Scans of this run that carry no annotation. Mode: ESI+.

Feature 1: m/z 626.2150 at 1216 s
large (>15%): [223.063 / 281.051 / 297.082 / 355.070 / 356.070 / 357.068 / 371.100 / 372.100 / 373.097 / 429.087 / 430.084 / 445.121]
small (<15%): [224.064 / 282.052 / 341.019 / 374.096 / 431.089 / 447.120]

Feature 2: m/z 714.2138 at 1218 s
large (>15%): [57.071 / 73.047 / 74.047 / 147.065 / 207.032 / 267.001 / 281.053 / 309.215 / 341.013 / 400.984]
small (<15%): [223.065 / 237.077 / 265.016 / 324.985 / 326.966 / 384.310 / 386.966 / 432.917]

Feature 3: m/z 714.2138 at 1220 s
large (>15%): [73.047 / 147.066 / 267.001 / 281.053]
small (<15%): [74.045 / 131.084 / 207.028 / 207.077 / 223.065 / 237.083 / 267.035 / 267.994 / 275.045 / 282.051 / 284.044 / 341.017 / 355.065]

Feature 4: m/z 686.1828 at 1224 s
large (>15%): [73.047 / 207.032 / 223.063 / 266.999 / 281.050 / 282.051 / 283.047 / 341.018 / 355.069 / 356.071]
small (<15%): [71.086 / 147.065 / 224.062 / 267.999 / 268.998 / 342.018 / 343.016 / 357.068]

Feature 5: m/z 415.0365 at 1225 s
large (>15%): [73.047 / 326.966]
small (<15%): [74.049 / 75.042 / 119.086 / 327.967 / 328.965]

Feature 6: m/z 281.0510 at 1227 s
large (>15%): [265.019 / 281.051]
small (<15%): [57.033 / 73.047 / 89.059 / 207.031 / 248.988 / 249.990 / 266.020 / 267.016 / 268.019]

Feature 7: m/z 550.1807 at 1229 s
large (>15%): [99.116 / 123.042 / 148.065 / 221.139 / 281.057 / 313.016 / 327.035 / 341.050 / 355.065 / 372.984 / 534.351]
small (<15%): [387.007 / 463.962]

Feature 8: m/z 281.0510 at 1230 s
large (>15%): [73.047 / 265.019 / 281.051]
small (<15%): [59.048 / 89.058 / 123.118 / 160.988 / 169.085 / 192.978 / 248.986 / 249.986 / 250.984 / 266.024 / 267.018 / 268.000 / 269.004]

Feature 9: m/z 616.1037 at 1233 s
large (>15%): [73.046 / 299.007 / 300.006 / 301.005 / 302.004 / 312.951 / 312.986 / 359.010 / 372.989 / 373.987 / 374.987 / 386.970 / 446.934 / 446.971 / 447.932 / 447.971 / 448.969 / 460.950]

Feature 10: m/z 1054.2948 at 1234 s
large (>15%): [281.052 / 295.105 / 355.070 / 356.074 / 429.089 / 503.108 / 505.107 / 1054.295]
small (<15%): [221.084 / 222.082 / 282.049 / 357.072 / 371.096 / 431.086 / 432.077 / 651.149 / 1038.265 / 1040.237]

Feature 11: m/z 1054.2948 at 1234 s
large (>15%): [147.065 / 221.085 / 281.051 / 295.102 / 341.016 / 355.068 / 356.070 / 429.088 / 430.087]
small (<15%): [207.034 / 267.000 / 282.055 / 296.101 / 342.018 / 357.067 / 415.035 / 416.042 / 503.102]

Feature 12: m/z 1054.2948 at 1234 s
large (>15%): [73.047 / 147.066 / 207.031 / 221.084 / 267.000 / 281.052 / 282.050 / 326.967 / 341.015 / 342.017 / 355.074 / 356.072 / 400.987]
small (<15%): [209.025 / 222.087 / 268.002 / 327.962 / 328.965]

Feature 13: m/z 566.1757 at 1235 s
large (>15%): [73.047 / 281.050 / 283.045 / 400.985 / 401.984 / 402.978 / 489.055 / 490.057 / 491.054 / 505.086 / 507.087]
small (<15%): [74.049 / 266.998 / 282.051 / 326.960 / 415.034 / 477.997 / 489.087]

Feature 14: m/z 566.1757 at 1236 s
large (>15%): [73.047 / 147.065 / 266.997 / 267.033 / 281.053 / 400.984 / 401.984]
small (<15%): [75.047 / 134.048 / 148.066 / 207.026 / 282.052 / 283.049 / 284.291 / 325.984 / 326.967 / 385.948 / 402.985]

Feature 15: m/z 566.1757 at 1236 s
large (>15%): [73.047 / 147.065 / 281.051 / 326.965 / 384.954]
small (<15%): [74.050 / 75.026 / 75.043 / 132.035 / 148.065 / 207.032 / 265.017 / 266.998 / 267.016 / 385.950 / 386.948 / 400.985 / 402.976]

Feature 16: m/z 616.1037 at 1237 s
large (>15%): [73.047 / 239.006 / 252.984 / 299.010 / 300.008 / 301.005 / 312.951 / 312.988 / 313.991 / 326.969 / 359.012 / 372.990 / 373.990 / 374.989 / 432.922 / 446.974 / 447.974 / 448.970]

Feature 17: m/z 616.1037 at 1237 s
large (>15%): [73.047 / 312.988]
small (<15%): [133.050 / 238.968 / 239.005 / 252.984 / 298.936 / 298.972 / 299.007 / 299.934 / 310.970 / 312.955 / 313.989 / 314.951 / 326.966 / 328.968 / 386.970 / 460.951]

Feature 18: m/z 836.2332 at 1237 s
large (>15%): [281.053 / 355.070 / 356.071 / 357.070 / 371.103 / 372.105 / 429.091 / 445.122]
small (<15%): [73.048 / 221.084 / 283.062 / 297.083 / 341.020 / 430.091 / 431.090 / 447.123 / 503.107 / 564.076]

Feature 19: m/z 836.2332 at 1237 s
large (>15%): [73.047 / 147.066 / 221.086 / 223.064 / 266.999 / 281.052 / 341.019 / 342.021 / 355.072 / 356.071 / 357.072 / 429.092]
small (<15%): [74.052 / 224.064 / 282.055 / 400.983 / 415.042 / 431.087]

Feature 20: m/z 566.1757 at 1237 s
large (>15%): [73.048 / 147.066 / 281.053 / 282.053 / 400.986 / 401.987 / 415.039 / 489.056 / 489.093 / 490.059 / 491.053 / 491.091 / 505.087]
small (<15%): [223.067 / 282.279 / 402.983 / 490.097 / 503.104]

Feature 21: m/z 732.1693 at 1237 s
large (>15%): [281.053 / 341.055 / 355.071 / 356.072 / 357.070 / 371.104 / 372.104 / 415.039 / 489.056 / 732.173]
small (<15%): [73.047 / 222.085 / 282.052 / 297.083 / 343.054 / 400.989 / 401.984 / 430.088]

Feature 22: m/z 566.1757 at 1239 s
large (>15%): [73.047 / 147.065 / 253.194 / 267.000 / 281.051 / 400.986 / 401.985]
small (<15%): [111.118 / 119.034 / 221.087 / 259.207 / 264.124 / 267.995 / 282.277 / 283.047 / 327.965 / 357.342 / 402.987]

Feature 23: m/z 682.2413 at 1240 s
large (>15%): [73.047 / 207.032 / 208.034 / 277.110 / 281.051 / 355.069]
small (<15%): [147.064 / 209.030 / 223.062 / 266.999 / 278.109 / 282.051 / 341.018 / 356.069]

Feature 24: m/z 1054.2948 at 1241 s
large (>15%): [221.082 / 222.082 / 281.050 / 355.070 / 356.070 / 429.091 / 430.086 / 431.087 / 503.107 / 504.105 / 577.125 / 1038.269 / 1054.291]
small (<15%): [282.053 / 369.116 / 371.102 / 505.110 / 578.133]

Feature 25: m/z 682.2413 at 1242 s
large (>15%): [73.047 / 207.032 / 208.034 / 209.029 / 277.111 / 281.050 / 355.069]
small (<15%): [57.070 / 87.043 / 119.084 / 223.064 / 278.111 / 279.105 / 282.050 / 341.015 / 356.068 / 359.071]

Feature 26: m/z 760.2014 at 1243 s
large (>15%): [149.080 / 174.127 / 267.071 / 281.046 / 313.021 / 326.966 / 355.068 / 404.976 / 462.946 / 477.010 / 478.069 / 505.324 / 521.023 / 535.007 / 595.936 / 683.076 / 717.527 / 760.201]

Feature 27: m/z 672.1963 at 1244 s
large (>15%): [73.047 / 207.032 / 266.999 / 281.050 / 341.018 / 355.068 / 432.921 / 446.937 / 460.952]
small (<15%): [75.043 / 223.064 / 267.035 / 268.000 / 282.052 / 356.069 / 447.936 / 448.933 / 462.952]

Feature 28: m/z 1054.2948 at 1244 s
large (>15%): [221.083 / 222.084 / 281.051 / 295.102 / 341.014 / 355.070 / 356.070 / 429.089 / 430.085 / 503.108 / 504.106 / 505.108 / 1054.295]
small (<15%): [147.066 / 207.031 / 369.120 / 563.077 / 577.128]

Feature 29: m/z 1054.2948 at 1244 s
large (>15%): [73.047 / 147.065 / 207.034 / 221.084 / 281.051 / 282.051 / 341.019 / 355.070 / 356.070 / 415.036 / 429.089]
small (<15%): [222.085 / 223.080 / 283.046 / 357.071 / 400.982 / 430.094 / 503.105]

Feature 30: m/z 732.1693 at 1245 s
large (>15%): [73.047 / 341.054 / 355.070 / 356.068 / 357.067 / 371.101 / 415.037 / 429.087]
small (<15%): [223.064 / 281.050 / 282.051 / 297.083 / 341.017 / 342.055 / 372.100 / 400.984 / 489.053 / 732.168]

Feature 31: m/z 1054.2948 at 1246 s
large (>15%): [221.085 / 295.102 / 355.071 / 356.072 / 357.064 / 429.090 / 430.087 / 503.108 / 504.108 / 1054.293]
small (<15%): [147.065 / 281.048 / 282.054 / 370.123 / 371.096 / 577.124 / 799.177 / 1039.265]

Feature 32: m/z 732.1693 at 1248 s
large (>15%): [73.047 / 147.066 / 207.033 / 223.063 / 267.000 / 281.051 / 341.018 / 355.071 / 357.067 / 401.983]
small (<15%): [57.070 / 233.116 / 267.998 / 282.051 / 283.049 / 341.054 / 356.071 / 462.953]

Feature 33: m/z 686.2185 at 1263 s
large (>15%): [281.051 / 297.082 / 355.070 / 356.070 / 371.101 / 372.103 / 373.100 / 429.087 / 430.089 / 445.119]
small (<15%): [73.047 / 223.064 / 282.052 / 283.049 / 341.019 / 357.068 / 431.086 / 446.119]

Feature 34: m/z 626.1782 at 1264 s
large (>15%): [237.079 / 355.069 / 356.070]
small (<15%): [73.047 / 163.059 / 221.084 / 238.079 / 239.079 / 281.050 / 282.052 / 357.066 / 358.067 / 626.176]

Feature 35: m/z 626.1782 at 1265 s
large (>15%): [237.079 / 238.080 / 355.070 / 356.070 / 357.070]
small (<15%): [73.047 / 163.062 / 221.085 / 239.074 / 266.996 / 281.050 / 282.054 / 299.006 / 358.066 / 402.984 / 577.125 / 578.127 / 626.180]

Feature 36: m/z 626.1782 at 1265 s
large (>15%): [73.047 / 147.065 / 163.061 / 221.084 / 237.079 / 266.999 / 267.997 / 281.051 / 355.068 / 356.070 / 357.067]
small (<15%): [74.048 / 148.068 / 238.079 / 282.052 / 326.966 / 400.985 / 401.983]

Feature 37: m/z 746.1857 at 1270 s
large (>15%): [281.051 / 297.081 / 355.069 / 356.070 / 357.069 / 371.101 / 372.102 / 373.101 / 415.035]
small (<15%): [223.064 / 282.053 / 298.084 / 341.018 / 415.065 / 429.088 / 430.089 / 445.119 / 746.186]

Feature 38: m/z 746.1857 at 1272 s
large (>15%): [73.047 / 147.065 / 207.032 / 223.063 / 266.999 / 268.997 / 281.051 / 282.051 / 341.015 / 355.070 / 356.071 / 357.065 / 400.984 / 415.033]
small (<15%): [225.061 / 268.001 / 326.967 / 327.964]

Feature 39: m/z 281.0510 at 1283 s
large (>15%): [265.019 / 281.051]
small (<15%): [73.047 / 74.048 / 89.061 / 109.101 / 191.000 / 205.016 / 207.028 / 234.970 / 248.989 / 249.987 / 263.040 / 266.021 / 267.022 / 268.016]

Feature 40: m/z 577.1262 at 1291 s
large (>15%): [73.047 / 147.066 / 221.084 / 222.086 / 281.052 / 355.069 / 356.070 / 357.067 / 400.984]
small (<15%): [148.065 / 223.082 / 266.999 / 282.051 / 283.047 / 402.980 / 415.036 / 416.040 / 489.055]

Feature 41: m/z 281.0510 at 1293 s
large (>15%): [265.019 / 281.051]
small (<15%): [69.072 / 73.047 / 133.082 / 135.078 / 189.019 / 195.122 / 199.001 / 214.109 / 248.989 / 250.986 / 266.019 / 267.017]

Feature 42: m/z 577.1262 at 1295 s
large (>15%): [57.070 / 73.047 / 147.066 / 221.084 / 222.082 / 281.049 / 282.049 / 355.071 / 356.070 / 357.068 / 417.033]
small (<15%): [223.082 / 281.248 / 283.053 / 285.283 / 415.032 / 562.126 / 563.068]

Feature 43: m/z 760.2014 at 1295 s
large (>15%): [223.062 / 355.071 / 356.068 / 371.103 / 372.100 / 429.087 / 445.117]
small (<15%): [281.052 / 297.086 / 357.072 / 372.987 / 415.037 / 416.038 / 503.068 / 505.085 / 563.076 / 653.123 / 654.122]

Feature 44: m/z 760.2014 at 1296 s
large (>15%): [73.047 / 149.046 / 207.032 / 223.063 / 266.999 / 281.051 / 282.054 / 341.018 / 343.011 / 355.070 / 356.069 / 357.067 / 400.983 / 401.985 / 476.006]
small (<15%): [224.063 / 269.000 / 297.079]

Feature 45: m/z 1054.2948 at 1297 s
large (>15%): [221.084 / 281.052 / 355.069 / 356.072 / 369.120 / 429.087 / 430.090 / 503.105 / 577.126 / 1054.295]
small (<15%): [222.084 / 282.051 / 295.101 / 357.071 / 431.084 / 504.112 / 580.119 / 1037.271]

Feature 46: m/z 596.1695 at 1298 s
large (>15%): [221.084 / 281.050 / 355.070 / 356.071 / 357.066 / 358.066 / 596.165]
small (<15%): [73.047 / 147.065 / 222.084 / 224.063 / 266.999 / 282.051 / 283.049 / 400.983 / 415.035 / 416.034 / 524.116]

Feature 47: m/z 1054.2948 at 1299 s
large (>15%): [221.084 / 281.052 / 295.101 / 355.069 / 356.070 / 357.066 / 429.089 / 503.106 / 504.106 / 505.103 / 577.123 / 1054.295]
small (<15%): [207.028 / 282.050 / 283.054 / 369.121 / 430.086 / 1039.274]

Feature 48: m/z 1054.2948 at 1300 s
large (>15%): [147.065 / 221.084 / 281.051 / 282.053 / 341.018 / 355.069 / 356.070 / 357.066 / 429.087]
small (<15%): [73.046 / 207.032 / 222.084 / 283.048 / 295.103 / 415.036 / 430.089 / 431.086 / 503.106]

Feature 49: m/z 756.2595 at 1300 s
large (>15%): [277.110 / 278.111 / 371.099 / 429.089]
small (<15%): [88.084 / 207.031 / 279.109 / 341.017 / 352.130 / 355.071 / 356.070 / 372.104 / 373.103 / 430.085 / 445.119 / 446.123 / 503.103 / 756.258]

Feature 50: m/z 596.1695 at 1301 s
large (>15%): [221.083 / 281.050 / 355.069 / 356.070 / 357.068]
small (<15%): [147.067 / 222.084 / 250.965 / 266.998 / 282.050 / 283.048 / 298.081 / 323.324 / 358.064 / 579.120 / 596.166]

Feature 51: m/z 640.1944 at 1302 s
large (>15%): [74.097 / 147.065 / 209.129 / 221.083 / 281.052 / 297.083 / 341.016 / 341.053 / 341.705 / 342.052 / 355.069 / 356.066 / 459.964 / 475.001 / 477.001 / 564.079 / 579.107 / 581.105]

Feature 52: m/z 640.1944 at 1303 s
large (>15%): [73.048 / 147.066 / 148.067 / 149.061 / 223.064 / 225.059 / 266.998 / 281.048 / 282.052 / 341.017 / 341.051 / 342.017 / 401.003]
small (<15%): [283.050 / 328.196 / 355.069 / 400.981 / 596.932]

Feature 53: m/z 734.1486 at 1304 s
large (>15%): [73.047 / 298.932 / 312.987 / 372.952 / 373.953 / 386.968 / 387.971 / 446.936 / 461.952 / 520.955]
small (<15%): [74.048 / 133.049 / 238.967 / 252.983 / 299.005 / 326.967 / 460.951 / 521.956]

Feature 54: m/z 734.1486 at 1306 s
large (>15%): [73.047 / 252.983 / 312.986 / 386.970 / 387.968 / 506.939 / 520.954]
small (<15%): [134.090 / 165.020 / 179.037 / 312.949 / 372.986 / 373.946 / 387.947 / 405.283 / 460.955 / 521.917 / 521.951]

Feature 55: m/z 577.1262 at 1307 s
large (>15%): [147.066 / 221.083 / 222.085 / 281.052 / 355.070 / 356.071 / 357.067 / 415.035]
small (<15%): [73.047 / 223.081 / 267.995 / 282.050 / 358.067 / 400.983 / 401.981 / 416.036 / 417.033 / 489.053]

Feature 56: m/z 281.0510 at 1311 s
large (>15%): [265.019 / 281.051]
small (<15%): [73.046 / 89.061 / 133.086 / 248.989 / 266.019 / 266.972 / 267.017]

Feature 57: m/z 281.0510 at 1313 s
large (>15%): [265.019 / 266.020 / 281.051]
small (<15%): [73.047 / 89.060 / 248.987 / 250.986 / 267.014]

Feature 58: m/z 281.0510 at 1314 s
large (>15%): [265.020 / 281.051]
small (<15%): [73.047 / 89.059 / 133.086 / 248.988 / 250.985 / 266.020 / 267.019]

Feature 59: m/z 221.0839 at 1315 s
large (>15%): [73.047]
small (<15%): [58.024 / 75.044 / 85.046]

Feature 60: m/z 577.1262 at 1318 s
large (>15%): [147.065 / 221.084 / 222.085 / 281.051 / 282.051 / 355.069 / 356.071 / 357.067 / 400.981]
small (<15%): [73.047 / 148.067 / 223.080 / 266.998 / 401.982 / 415.035 / 489.054 / 490.054 / 491.051]

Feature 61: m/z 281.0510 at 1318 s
large (>15%): [73.047 / 265.018 / 281.050]
small (<15%): [89.058 / 133.083 / 192.978 / 248.989 / 250.984 / 266.022 / 267.015]

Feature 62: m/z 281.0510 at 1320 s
large (>15%): [73.047 / 248.987 / 265.020 / 266.020 / 281.051]
small (<15%): [89.060 / 177.108 / 207.034 / 249.991 / 265.288 / 265.758 / 267.017]

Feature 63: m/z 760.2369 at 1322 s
large (>15%): [281.050 / 355.069 / 356.069 / 371.101 / 372.101 / 373.099 / 429.089 / 430.088 / 445.119 / 446.121]
small (<15%): [73.047 / 223.064 / 297.081 / 341.018 / 357.070 / 431.086 / 447.119 / 503.106]

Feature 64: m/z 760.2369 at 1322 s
large (>15%): [73.047 / 147.066 / 223.063 / 267.000 / 281.051 / 341.018 / 342.017 / 355.070 / 356.070 / 357.070]
small (<15%): [74.046 / 207.033 / 224.066 / 268.001 / 268.996 / 282.050 / 343.016 / 358.065]

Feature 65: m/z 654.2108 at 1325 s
large (>15%): [223.063 / 281.051 / 282.051 / 297.082 / 298.083 / 355.069 / 356.070 / 357.068 / 371.100]
small (<15%): [221.085 / 283.047 / 299.079 / 341.018 / 372.102 / 373.095 / 415.071 / 429.089 / 654.209]

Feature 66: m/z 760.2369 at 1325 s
large (>15%): [223.065 / 281.051 / 297.082 / 341.016 / 355.070 / 356.070 / 357.069 / 371.099 / 372.100 / 429.089 / 430.090 / 431.087 / 503.105]
small (<15%): [224.063 / 282.050 / 373.098 / 432.086 / 445.118]

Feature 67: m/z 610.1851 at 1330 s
large (>15%): [221.083 / 281.051 / 355.070 / 356.070 / 357.069 / 610.183]
small (<15%): [73.047 / 147.065 / 222.086 / 266.999 / 282.051 / 358.067 / 415.037 / 489.055 / 578.126]

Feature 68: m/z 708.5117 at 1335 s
large (>15%): [607.391 / 663.451 / 664.454 / 708.511]
small (<15%): [551.327 / 608.391 / 665.459]

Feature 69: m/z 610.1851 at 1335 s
large (>15%): [221.084 / 281.050 / 355.069 / 356.070 / 357.067 / 610.183]
small (<15%): [73.047 / 147.065 / 266.999 / 282.051 / 358.066 / 371.100 / 400.983 / 415.036]

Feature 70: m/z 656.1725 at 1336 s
large (>15%): [73.047 / 195.055 / 281.050 / 282.055 / 317.206 / 341.017 / 341.054 / 343.048 / 355.070 / 372.986 / 415.072 / 416.069 / 429.090 / 430.089 / 431.084 / 621.542 / 641.477 / 656.170]

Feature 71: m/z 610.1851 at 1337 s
large (>15%): [221.083 / 281.052 / 355.070 / 356.070 / 357.070 / 610.186]
small (<15%): [73.047 / 147.066 / 282.052 / 358.069 / 415.035 / 489.054 / 577.125]

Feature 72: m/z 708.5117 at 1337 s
large (>15%): [495.265 / 496.271 / 551.326 / 552.332 / 607.389]
small (<15%): [73.065 / 263.093 / 383.142 / 439.204 / 497.272 / 608.397]

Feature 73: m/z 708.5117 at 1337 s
large (>15%): [57.070 / 73.065 / 327.078 / 383.140 / 384.144 / 439.202 / 440.204 / 495.266 / 496.268]
small (<15%): [58.072 / 178.964 / 193.015 / 252.050 / 308.297 / 355.249 / 372.947 / 385.147 / 441.216]

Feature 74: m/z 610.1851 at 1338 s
large (>15%): [221.084 / 355.069 / 356.071 / 357.067 / 610.184]
small (<15%): [73.047 / 147.066 / 222.085 / 267.000 / 281.050 / 295.102 / 371.099]

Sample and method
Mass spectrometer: 6545 Q-TOF LC/MS
Run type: blank
Dataset: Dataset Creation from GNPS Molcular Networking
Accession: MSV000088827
